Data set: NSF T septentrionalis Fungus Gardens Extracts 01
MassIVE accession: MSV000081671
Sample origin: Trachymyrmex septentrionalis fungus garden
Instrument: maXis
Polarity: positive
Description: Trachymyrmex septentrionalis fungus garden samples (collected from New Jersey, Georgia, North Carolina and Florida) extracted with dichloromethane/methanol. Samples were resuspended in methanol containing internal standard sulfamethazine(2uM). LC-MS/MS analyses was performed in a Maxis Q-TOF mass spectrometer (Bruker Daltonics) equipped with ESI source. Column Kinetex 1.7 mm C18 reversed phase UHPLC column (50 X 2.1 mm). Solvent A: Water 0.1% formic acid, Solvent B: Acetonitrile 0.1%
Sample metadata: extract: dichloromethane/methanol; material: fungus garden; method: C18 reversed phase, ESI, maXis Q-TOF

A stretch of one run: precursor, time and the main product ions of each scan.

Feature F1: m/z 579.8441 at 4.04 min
[177.1178,0.70] [208.0949,0.88] [210.0729,0.51] [210.1135,1.00] [281.1512,0.53] [287.1388,0.53] [288.9867,0.57] [311.2021,0.59] [322.9808,0.62] [323.1349,0.65] [328.1185,0.78] [340.8076,0.57] [355.1643,0.51] [370.1956,0.57] [378.1543,0.61] [390.0182,0.49] [391.1706,0.69] [398.9847,0.60] [420.0953,0.53] [426.2529,0.52] [433.1490,0.55] [443.1114,0.57] [454.5204,0.80] [456.1871,0.55] [458.1016,0.54] [459.0745,0.63] [480.7534,0.57] [523.2592,0.84] [544.9562,0.53] [569.3496,0.49] [578.2362,0.59]

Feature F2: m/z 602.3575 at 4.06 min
[177.1109,1.00] [199.0979,0.68] [204.0661,0.47] [221.1354,0.44] [244.0181,0.53] [321.1762,0.31] [339.2083,0.30] [341.3817,0.29] [358.7246,0.40] [376.1792,0.41] [397.2491,0.69] [414.9225,0.54] [423.0402,0.36] [428.2414,0.35] [441.2696,0.31] [442.4969,0.35] [442.7440,0.29] [444.6912,0.32] [451.4815,0.32] [498.9979,0.36] [501.0619,0.31] [506.1237,0.35] [507.2861,0.31] [533.6625,0.33] [551.3119,0.42] [579.3128,0.33] [596.1830,0.29]

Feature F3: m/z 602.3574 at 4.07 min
[177.1105,0.86] [188.1005,0.54] [221.0742,0.42] [233.1593,0.42] [239.1495,0.50] [243.1062,0.50] [259.0931,0.50] [260.1514,0.48] [265.0894,0.48] [304.1710,0.48] [306.2169,0.42] [307.1634,0.53] [356.6704,0.84] [365.0673,0.46] [399.2300,0.44] [425.1026,0.45] [425.2129,0.39] [443.2615,0.52] [468.1973,0.42] [507.4871,0.46] [511.8107,0.53] [516.2247,0.68] [523.2891,0.56] [526.1553,0.44] [566.0265,0.44] [567.2867,0.44] [567.3519,1.00] [600.3479,0.40]

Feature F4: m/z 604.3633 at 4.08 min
[175.0983,0.79] [177.1096,0.60] [200.1026,0.39] [201.1293,0.57] [213.1261,0.49] [216.9193,0.46] [225.0253,0.71] [259.1266,0.42] [300.0928,0.55] [309.9720,0.63] [343.0970,0.42] [354.1921,0.48] [362.9678,0.66] [376.1540,0.49] [376.2323,0.60] [403.1755,0.44] [416.1143,0.49] [436.9807,0.48] [448.9466,0.41] [455.3174,0.46] [472.0228,0.43] [474.6677,0.62] [486.8284,0.47] [498.4797,0.79] [507.1043,0.59] [515.1949,0.39] [516.0930,0.58] [526.1903,0.45] [532.8613,0.53] [547.5079,0.50] [564.3572,0.43] [569.3123,0.58] [601.8259,1.00] [602.3286,0.39]

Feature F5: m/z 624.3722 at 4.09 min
[188.1080,0.22] [210.1162,0.20] [222.1402,0.17] [225.1777,0.22] [269.9265,0.18] [276.0490,0.20] [307.1734,0.23] [311.2003,0.21] [327.1993,0.19] [352.0983,0.31] [360.0715,0.18] [383.0684,0.19] [473.5013,0.18] [479.2461,0.20] [484.9798,0.20] [493.8899,0.18] [496.0225,0.23] [507.2668,0.18] [508.6063,0.18] [509.2895,0.29] [523.3477,0.20] [526.8991,0.18] [529.9308,0.17] [560.3229,0.17] [622.0317,1.00]

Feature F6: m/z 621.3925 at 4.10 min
[199.1245,0.92] [203.1388,0.59] [221.1356,0.74] [286.1156,0.81] [298.1549,0.80] [311.9883,1.00] [324.1789,0.65] [331.1703,0.73] [333.9497,0.68] [349.1293,0.87] [364.4508,0.80] [396.9042,0.60] [398.9777,0.62] [419.2285,0.65] [421.1450,0.82] [454.2490,0.58] [475.2961,0.64] [484.9409,0.63] [487.5746,0.68] [498.3399,0.77] [498.7056,0.65] [501.0843,0.59] [509.7265,0.58] [518.2253,0.61] [521.6328,0.77] [522.0450,0.84] [526.9818,0.66] [527.0634,0.90] [531.1467,0.58] [557.1147,0.62] [571.0845,0.79] [571.1852,0.74] [595.3259,0.78] [603.7819,0.55]

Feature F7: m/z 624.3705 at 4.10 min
[188.1035,0.17] [232.1313,0.13] [258.1198,0.11] [258.9178,0.12] [299.1505,0.11] [353.2159,0.15] [373.2003,0.12] [384.8559,0.11] [393.2125,0.19] [418.9535,0.10] [429.0069,0.13] [431.1779,0.12] [437.2695,0.15] [441.2634,0.10] [443.0472,0.14] [447.2015,0.12] [448.5116,0.12] [460.2296,0.12] [466.2208,0.11] [488.0308,0.11] [496.2222,0.11] [496.8805,0.16] [515.1085,0.11] [528.6010,0.19] [538.9520,0.12] [540.0177,0.13] [552.1324,0.11] [562.2463,0.11] [567.2379,0.11] [567.3465,0.16] [611.3203,0.14] [622.0275,1.00]

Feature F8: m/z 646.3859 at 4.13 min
[166.0929,0.66] [215.0878,0.69] [221.1415,1.00] [265.1582,0.62] [284.1278,0.49] [289.1820,0.55] [309.1939,0.58] [331.1801,0.51] [349.9936,0.49] [353.2143,0.59] [369.2226,0.64] [384.9189,0.60] [426.0492,0.49] [442.2035,0.59] [481.2685,0.55] [486.0184,0.47] [495.7167,0.49] [513.9678,0.94] [518.7065,0.59] [525.0574,0.72] [530.1893,0.47] [551.2427,0.91] [561.0970,0.57] [569.2062,0.57] [578.6293,0.49] [596.3196,0.57] [613.3351,0.48] [617.2329,0.54]

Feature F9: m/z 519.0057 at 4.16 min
[175.1237,0.15] [273.1094,0.18] [273.1425,0.37] [276.0724,0.16] [304.0407,0.21] [319.1639,0.16] [350.9214,0.16] [356.0554,0.15] [357.0508,0.17] [362.1866,0.18] [366.8786,0.21] [391.2262,0.16] [395.4824,1.00] [400.9937,0.18] [424.4714,0.32] [424.9870,0.18] [425.1441,0.15] [425.1793,0.15] [433.4840,0.27] [435.1830,0.16] [442.4850,0.73] [442.6652,0.15] [454.9456,0.14] [461.6765,0.15] [463.1555,0.16] [490.1167,0.18] [498.4891,0.16] [499.3218,0.16] [501.3075,0.23] [517.2302,0.14] [517.2734,0.21]

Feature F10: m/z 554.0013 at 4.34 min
[197.0929,0.79] [232.1374,0.80] [248.0972,1.00] [353.1873,0.78] [372.4104,0.72] [376.9195,0.96] [384.9408,0.76] [414.1855,0.72] [432.9570,0.69] [480.9901,0.78] [495.2675,0.70] [507.3111,0.95] [525.0043,0.72]

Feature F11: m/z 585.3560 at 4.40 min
[190.1208,0.62] [251.0764,0.57] [265.1586,0.77] [335.1259,0.55] [349.1865,1.00] [393.2162,0.66] [450.9969,0.78] [457.6879,0.49] [480.4643,0.48] [485.7001,0.55] [507.2715,0.47] [507.3027,0.90] [513.2773,0.67] [523.2683,0.53] [538.7995,0.80] [547.0908,0.51] [547.2936,0.48] [551.2983,0.57] [562.6873,0.48] [569.3245,0.56] [579.3107,0.60]

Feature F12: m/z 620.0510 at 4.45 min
[179.1459,0.15] [195.1117,0.15] [199.1273,0.18] [209.1172,0.14] [210.1204,0.14] [213.1211,0.18] [230.0760,0.23] [247.0470,0.14] [276.1969,0.15] [277.1666,0.14] [293.2115,1.00] [294.2107,0.38] [299.1413,0.30] [308.0859,0.28] [310.0894,0.15] [315.1818,0.15] [328.0294,0.15] [328.1631,0.23] [352.9424,0.18] [354.2177,0.17] [368.2305,0.25] [437.2330,0.21] [452.1031,0.14] [453.2497,0.20] [465.2456,0.15] [468.0576,0.14] [471.2595,0.25] [482.2684,0.17] [493.5749,0.23] [494.2460,0.22] [498.4860,0.22] [498.9236,0.14] [514.7061,0.19] [540.8248,0.15] [541.1627,0.27] [595.3267,0.18]

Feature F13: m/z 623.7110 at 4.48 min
[193.1255,0.11] [195.1115,0.09] [221.1319,0.11] [251.0738,0.12] [251.9516,0.10] [262.9320,0.12] [283.1464,0.11] [284.1383,0.13] [284.1781,0.08] [347.1109,0.09] [360.0296,0.10] [391.1112,0.08] [409.0125,0.12] [411.1158,0.08] [413.2674,0.14] [419.0594,0.07] [422.1406,0.08] [435.2286,0.13] [438.3399,0.08] [452.9157,0.08] [465.0651,0.06] [502.9880,0.07] [516.2177,0.09] [522.1973,0.07] [524.0551,0.06] [539.2645,0.11] [540.9279,0.08] [549.9308,0.08] [553.5508,0.16] [554.2225,0.13] [568.9885,0.12] [590.6149,0.07] [591.3766,0.09] [621.2495,0.08] [621.2864,0.08] [622.0265,1.00]

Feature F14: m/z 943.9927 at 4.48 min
[178.0500,0.09] [193.0905,0.13] [271.1585,0.08] [285.0972,0.10] [300.1704,0.13] [367.2082,0.10] [369.2363,0.09] [370.4030,0.07] [396.0787,0.10] [422.7771,0.10] [435.0880,0.13] [466.9910,0.15] [479.1781,0.11] [607.8300,0.10] [615.0936,0.08] [615.9746,0.08] [623.2044,0.09] [625.9792,0.08] [634.7449,0.12] [656.0757,0.10] [657.9654,0.08] [668.4790,0.14] [675.1251,0.10] [703.2695,0.09] [706.8558,0.10] [713.1202,0.13] [727.9998,0.07] [744.2852,0.09] [759.0784,0.07] [783.5632,0.10] [863.9711,0.12] [886.9829,0.07] [902.0222,0.08] [903.0037,0.10] [934.4062,0.10] [944.0027,1.00]

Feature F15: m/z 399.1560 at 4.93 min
[166.0152,0.03] [197.0985,0.04] [207.0567,0.04] [213.0667,0.07] [214.1553,0.06] [232.1689,1.00] [233.0718,0.05] [233.1705,0.18] [243.0481,0.07] [250.0995,0.06] [265.0874,0.06] [282.0342,0.07] [285.0988,0.08] [295.9460,0.05] [300.0507,0.27] [302.0529,0.05] [319.1776,0.05] [325.2242,0.03] [341.2335,0.04] [359.2461,0.05] [383.1664,0.03] [384.3427,0.05] [397.2344,0.04]

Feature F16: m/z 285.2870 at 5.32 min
[203.0891,0.09] [227.1078,0.10] [229.1081,0.11] [231.1849,0.11] [231.8971,0.04] [240.2306,1.00] [241.2304,0.17] [247.0808,0.16] [249.9978,0.13] [265.8840,0.10]

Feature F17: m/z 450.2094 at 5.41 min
[188.1444,0.25] [206.1549,0.16] [209.0034,0.09] [237.1656,0.10] [244.9965,0.11] [270.1436,0.25] [271.1443,0.13] [292.8923,0.04] [297.0123,0.07] [301.1031,0.04] [330.1681,0.19] [331.0871,0.04] [331.1806,0.05] [332.2015,0.08] [342.2351,0.12] [348.1875,0.10] [350.9146,0.09] [351.1685,0.08] [381.0428,0.06] [383.1932,0.09] [390.1897,1.00] [391.1847,0.09] [405.7348,0.07] [409.1848,0.11] [415.0843,0.08] [415.1555,0.06] [421.9215,0.08] [450.2069,0.38]

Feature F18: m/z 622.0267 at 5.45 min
[247.1096,0.14] [287.1442,0.11] [288.2002,0.10] [322.1732,0.11] [328.8125,0.07] [337.1972,0.14] [358.1577,0.11] [363.1746,0.08] [386.0862,0.09] [388.1831,0.10] [400.7842,0.07] [404.8008,0.09] [412.1617,0.15] [419.6570,0.13] [431.0858,0.12] [442.2721,0.08] [448.9806,0.09] [454.0465,0.15] [458.9850,0.13] [474.0945,0.09] [489.8960,0.10] [490.7725,0.10] [507.2424,0.18] [524.8524,0.10] [526.9145,0.10] [530.7969,0.11] [531.2891,0.11] [534.9786,0.08] [540.0052,0.36] [543.8684,0.10] [553.2688,0.07] [585.3165,0.09] [587.1944,0.13] [595.9901,0.09] [605.2239,0.08] [622.0312,1.00]

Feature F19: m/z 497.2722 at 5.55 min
[195.1519,0.08] [231.1410,0.06] [236.0736,0.06] [261.9930,0.09] [264.0534,0.05] [286.9318,0.04] [302.9147,0.07] [312.8369,0.05] [332.0511,0.05] [333.9257,0.04] [355.2108,0.05] [369.2146,0.08] [376.0186,0.05] [387.2154,0.19] [392.2399,0.07] [406.8255,0.05] [409.2720,0.08] [437.2238,0.09] [442.1735,0.06] [454.9160,0.03] [461.0686,0.04] [475.0273,0.06] [489.7380,0.03] [495.2675,0.23] [497.2717,1.00]

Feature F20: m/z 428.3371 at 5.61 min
[176.0843,0.63] [189.1743,0.55] [199.9718,0.51] [221.2232,0.62] [221.2637,0.66] [222.2292,0.51] [227.1836,0.70] [239.0588,0.44] [239.2304,0.37] [250.8932,0.38] [258.2308,0.48] [287.0068,0.47] [295.1742,0.25] [298.9744,0.89] [309.0977,0.38] [318.0076,0.35] [320.8238,0.37] [324.2267,0.39] [325.0004,0.51] [331.0184,0.65] [346.1775,0.61] [353.1983,0.43] [355.2170,0.71] [361.0306,0.33] [387.2248,0.52] [391.1541,1.00] [411.2271,0.82] [413.3058,0.65] [426.2431,0.36] [428.3385,0.49]

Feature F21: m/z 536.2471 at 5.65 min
[182.1097,0.14] [203.1222,0.15] [212.0669,0.20] [214.1547,0.47] [215.1649,0.13] [216.1669,0.19] [232.9160,0.13] [236.1389,0.46] [267.1557,0.13] [273.1413,0.16] [297.1779,0.18] [308.1715,0.15] [312.0122,0.23] [315.6625,0.19] [317.1634,0.19] [340.9558,0.17] [344.2086,0.10] [356.1861,0.48] [357.1871,0.16] [359.1716,0.20] [372.1117,0.11] [378.3546,0.14] [391.4803,0.21] [394.9909,0.10] [416.2057,0.40] [417.2062,0.20] [422.4292,0.16] [425.1380,0.17] [473.1387,0.20] [473.1709,0.13] [476.2240,0.99] [490.3629,0.18] [519.3355,0.16] [520.3298,0.13] [526.1688,0.12] [536.2536,1.00]

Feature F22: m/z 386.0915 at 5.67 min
[167.9933,0.14] [175.1525,0.07] [181.0024,0.13] [189.0002,0.16] [198.9838,0.14] [199.9673,1.00] [200.9645,0.31] [214.9164,0.06] [227.0981,0.13] [228.9076,0.16] [238.1249,0.13] [240.9177,0.09] [257.1367,0.11] [276.1744,0.10] [281.0538,0.09] [301.0908,0.18] [308.2910,0.14] [317.0460,0.10] [341.2917,0.08] [369.1926,0.11] [370.2813,0.10] [383.3501,0.08]

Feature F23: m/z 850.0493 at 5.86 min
[269.9770,0.03] [333.9375,0.05] [339.1927,0.04] [343.1380,0.03] [355.1376,0.04] [391.9449,0.03] [437.1942,0.32] [438.2016,0.07] [456.8871,0.03] [465.2728,0.03] [496.9760,0.03] [497.3341,0.03] [511.3434,0.03] [517.1409,0.04] [532.1260,0.03] [540.7791,0.03] [540.9812,0.04] [563.4517,0.05] [570.2065,0.03] [573.9175,0.03] [575.0566,0.03] [648.1654,0.03] [651.2465,0.03] [672.0877,0.05] [694.0228,0.03] [710.2617,0.03] [746.5998,0.04] [756.0808,0.03] [807.9976,1.00] [808.1021,0.04] [808.9954,0.26] [809.9990,0.05] [810.5208,0.03] [814.3443,0.03] [831.3246,0.03] [837.2123,0.03]

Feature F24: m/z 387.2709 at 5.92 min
[178.9088,0.06] [179.0885,0.12] [183.1108,0.07] [188.8249,0.07] [207.1520,0.13] [228.9451,0.09] [229.1169,0.05] [255.2071,0.08] [262.1060,0.06] [265.1507,0.10] [266.1149,0.07] [291.1106,0.09] [297.0682,0.05] [313.1561,0.09] [318.1815,0.14] [331.2220,0.06] [339.9490,0.04] [343.2155,0.06] [367.0399,0.06] [387.2716,1.00]

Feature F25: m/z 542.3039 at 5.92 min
[195.0687,0.11] [246.1103,0.13] [285.0945,0.11] [299.2705,0.10] [300.0296,0.16] [303.0845,0.17] [304.9603,0.10] [315.1112,0.13] [324.9684,0.17] [334.8386,0.16] [335.2540,0.13] [336.9746,0.13] [341.0308,0.11] [341.0679,0.10] [347.0723,0.10] [351.1862,0.10] [353.1967,0.10] [361.1497,0.09] [369.9948,0.09] [371.1059,0.10] [372.8474,0.10] [374.1014,0.09] [390.2352,0.11] [401.0735,0.12] [425.2562,0.15] [427.0672,0.09] [433.7994,0.10] [439.2349,1.00] [440.2470,0.24] [451.2552,0.09] [455.2439,0.18] [463.2477,0.09] [497.1280,0.12] [498.3154,0.79] [499.3177,0.44] [500.3226,0.10]

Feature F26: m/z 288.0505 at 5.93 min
[165.9829,0.13] [167.9946,0.19] [183.1199,0.07] [203.1064,0.10] [211.1068,0.14] [228.1469,0.16] [235.0673,0.13] [236.0538,0.87] [237.0573,0.30] [238.1738,0.15] [238.2136,0.06] [239.0525,0.13] [254.0794,0.06] [270.0405,1.00] [271.0436,0.15] [271.0617,0.15] [272.0460,0.16] [286.2969,0.10]

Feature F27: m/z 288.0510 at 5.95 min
[165.9740,0.10] [167.9688,0.07] [168.9889,0.13] [191.9907,0.15] [193.1234,0.11] [209.9530,0.09] [223.0503,0.15] [236.0533,0.81] [237.0559,0.25] [240.9101,0.07] [243.2608,0.17] [255.0198,0.10] [263.8722,0.12] [265.1305,0.13] [270.0387,1.00] [271.0385,0.08] [272.0327,0.40] [281.1517,0.11]

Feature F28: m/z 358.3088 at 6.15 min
[203.1479,0.34] [206.1606,0.16] [214.9438,0.14] [235.1457,0.08] [235.1998,0.15] [238.8656,0.12] [259.2053,1.00] [265.1328,0.11] [269.0508,0.15] [270.1473,0.05] [275.1692,0.19] [276.1941,0.14] [288.0335,0.14] [311.1409,0.05] [328.9807,0.12] [339.2234,0.09] [343.1823,0.14]

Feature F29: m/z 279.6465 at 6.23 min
[166.8721,0.43] [175.1482,0.36] [181.0358,0.44] [184.0841,0.36] [199.1465,0.43] [211.1468,0.26] [213.1763,0.44] [216.9765,0.44] [222.0338,0.37] [222.1834,0.25] [228.9825,1.00] [230.1979,0.42] [240.1011,0.47] [259.1701,0.36] [263.2307,0.38]

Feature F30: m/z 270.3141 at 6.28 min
[179.1392,0.13] [192.9570,0.08] [197.8593,0.12] [198.9448,0.07] [199.1474,0.14] [217.2020,0.10] [266.1301,0.09] [270.3126,1.00]

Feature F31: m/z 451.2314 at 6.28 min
[191.1403,0.06] [203.1443,0.11] [205.0789,0.02] [207.1367,0.03] [209.1017,0.03] [213.1299,0.03] [217.0826,0.04] [225.0982,0.03] [241.1321,0.04] [256.1124,0.03] [264.1813,0.03] [278.1292,0.03] [296.0119,0.03] [297.1834,0.06] [298.1879,0.04] [315.1930,0.03] [324.2075,0.03] [324.2939,0.03] [348.2232,0.02] [350.1861,0.06] [353.2481,1.00] [353.2915,0.04] [354.2488,0.17] [355.2633,0.02] [360.2463,0.02] [367.0120,0.03] [373.0212,0.02] [412.3115,0.02] [449.2511,0.02] [451.2306,0.37]

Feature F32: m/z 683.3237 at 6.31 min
[182.1014,0.03] [241.1660,0.02] [264.0497,0.03] [264.0882,0.04] [268.1080,0.03] [344.1332,0.04] [349.0188,0.03] [351.1996,0.05] [353.1542,0.03] [358.8838,0.02] [359.0310,0.03] [365.2876,0.05] [366.2316,0.05] [370.2010,0.04] [371.2241,0.06] [372.2531,0.04] [392.1428,0.04] [415.1037,0.03] [420.1542,0.04] [424.4707,0.05] [473.1940,0.02] [483.2555,0.03] [501.2004,0.03] [509.7531,0.04] [516.3073,0.03] [531.4041,0.03] [539.0075,0.04] [563.2612,0.03] [597.8357,0.04] [616.2535,0.04] [638.3868,0.03] [664.3547,0.03] [667.3198,0.08] [668.3629,0.06] [680.3834,0.02] [683.3237,1.00]

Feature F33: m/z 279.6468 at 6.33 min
[184.0714,0.93] [192.9616,0.66] [208.0056,0.27] [210.9677,0.21] [218.1108,0.21] [224.1003,0.46] [226.0087,0.24] [228.9765,0.31] [230.9834,0.24] [236.9741,0.23] [240.0221,0.29] [240.0970,1.00] [241.0070,0.26] [244.0198,0.58] [246.9880,0.30] [254.9947,0.57] [257.7084,0.21] [258.0435,0.20] [261.1517,0.15] [263.2330,0.21] [270.0491,0.36] [271.1256,0.23] [277.2693,0.32]

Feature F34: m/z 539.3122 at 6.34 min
[202.0830,0.03] [240.0992,0.02] [337.2077,0.02] [337.3437,0.02] [338.2929,0.03] [359.1636,0.03] [371.1748,0.04] [371.2084,0.03] [372.3163,0.02] [400.0952,0.02] [439.2260,0.04] [443.2528,0.03] [455.1923,0.06] [456.3117,0.02] [473.2053,0.05] [480.2408,0.02] [483.2480,1.00] [483.3464,0.02] [484.2483,0.14] [487.4781,0.03] [499.2143,0.02] [502.2578,0.03] [502.3323,0.13] [503.3334,0.02] [505.0109,0.02] [507.9973,0.02] [509.7755,0.02] [510.2656,0.02] [534.7755,0.02] [536.1497,0.02] [539.3170,0.03]

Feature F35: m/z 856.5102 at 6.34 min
[192.0956,0.15] [215.0090,0.09] [235.1504,0.13] [256.9565,0.11] [283.0208,0.10] [300.0197,0.09] [318.2261,0.16] [326.0235,0.18] [356.1447,0.13] [372.0808,0.12] [378.2451,0.33] [390.6768,0.15] [455.7215,0.11] [456.2025,0.11] [481.0645,0.13] [483.2486,0.82] [484.2525,0.17] [495.3105,0.11] [509.7246,0.10] [510.2554,0.13] [520.3695,0.10] [528.3214,0.11] [539.7997,0.12] [542.3169,1.00] [542.4260,0.09] [542.6420,0.12] [543.3235,0.47] [575.4987,0.09] [619.0588,0.12] [629.1441,0.12] [655.2603,0.11] [664.2797,0.10] [668.2086,0.10] [718.1623,0.11] [771.2330,0.10] [814.0217,0.16]

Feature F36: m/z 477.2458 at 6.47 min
[215.1725,0.04] [220.0960,0.03] [232.9150,0.02] [259.2026,0.02] [279.2101,0.05] [287.2103,0.06] [295.1717,0.04] [304.1710,0.04] [309.1126,0.05] [313.2782,0.10] [314.2753,0.06] [316.8299,0.04] [331.1873,0.08] [336.0443,0.08] [343.2682,0.12] [354.2698,0.06] [379.1674,0.04] [393.2829,0.06] [397.1849,0.27] [398.1877,0.07] [400.1391,0.02] [415.2209,0.06] [416.2372,0.03] [424.8803,0.06] [433.2334,0.28] [434.1386,0.04] [434.2339,0.13] [439.2253,0.02] [459.1321,0.05] [477.2437,1.00]

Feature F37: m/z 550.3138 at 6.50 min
[177.1678,0.05] [194.1157,0.05] [208.1427,0.05] [222.9192,0.04] [241.0460,0.07] [246.9964,0.07] [263.2393,0.14] [270.0675,0.08] [295.1258,0.05] [307.2374,0.05] [327.3355,0.05] [337.2759,1.00] [338.2776,0.32] [339.2878,0.05] [346.9599,0.04] [378.3023,0.06] [378.3450,0.05] [393.3068,0.04] [399.2083,0.04] [429.1786,0.05] [435.1071,0.04] [437.7802,0.04] [438.2242,0.07] [438.7433,0.05] [455.1756,0.04] [465.2640,0.05] [491.1454,0.04] [493.0604,0.05] [495.2804,0.06] [501.3123,0.04] [507.1469,0.10] [508.1647,0.05] [511.2020,0.05] [516.2197,0.05] [529.2788,0.04] [531.2948,0.05]

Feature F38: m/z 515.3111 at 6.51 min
[184.0708,0.03] [240.0986,0.05] [313.2715,0.18] [314.2750,0.07] [329.6750,0.02] [359.6839,0.02] [395.4787,0.02] [415.2257,0.03] [419.2584,0.02] [437.1962,0.02] [438.2070,0.02] [448.0426,0.02] [459.1908,0.03] [459.2485,1.00] [460.2563,0.10] [467.2018,0.02] [467.7694,0.02] [475.1980,0.02] [478.2640,0.02] [478.3282,0.14] [479.3337,0.03] [485.7659,0.04] [486.2698,0.02] [512.2527,0.03]

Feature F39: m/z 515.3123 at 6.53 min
[184.0706,0.03] [313.2733,0.06] [314.2719,0.04] [335.2591,0.02] [359.1829,0.04] [415.2212,0.05] [419.1854,0.03] [437.1906,0.02] [459.2495,1.00] [460.2554,0.03] [467.2037,0.02] [478.3274,0.17] [479.3382,0.02] [485.7755,0.11] [496.2886,0.02] [497.2797,0.02] [515.3177,0.02]

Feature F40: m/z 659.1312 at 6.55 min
[184.0703,0.07] [191.0227,0.05] [192.0157,0.10] [203.0113,0.08] [220.1292,0.10] [261.0157,0.07] [283.1161,0.08] [311.1505,0.05] [319.0869,0.07] [320.1115,0.06] [321.0751,0.06] [323.0638,0.06] [323.1904,0.09] [338.1099,0.17] [340.1970,0.11] [340.2547,0.08] [341.0619,1.00] [341.2065,0.20] [341.4082,0.05] [342.0679,0.08] [359.0685,0.34] [367.1398,0.09] [376.2464,0.07] [382.0821,0.07] [386.4768,0.11] [395.0436,0.08] [406.8483,0.06] [431.6793,0.07] [435.0236,0.09] [460.2461,0.05] [482.3422,0.08] [500.2372,0.16] [517.3006,0.06] [567.1643,0.05] [624.8665,0.07] [657.3914,0.07]
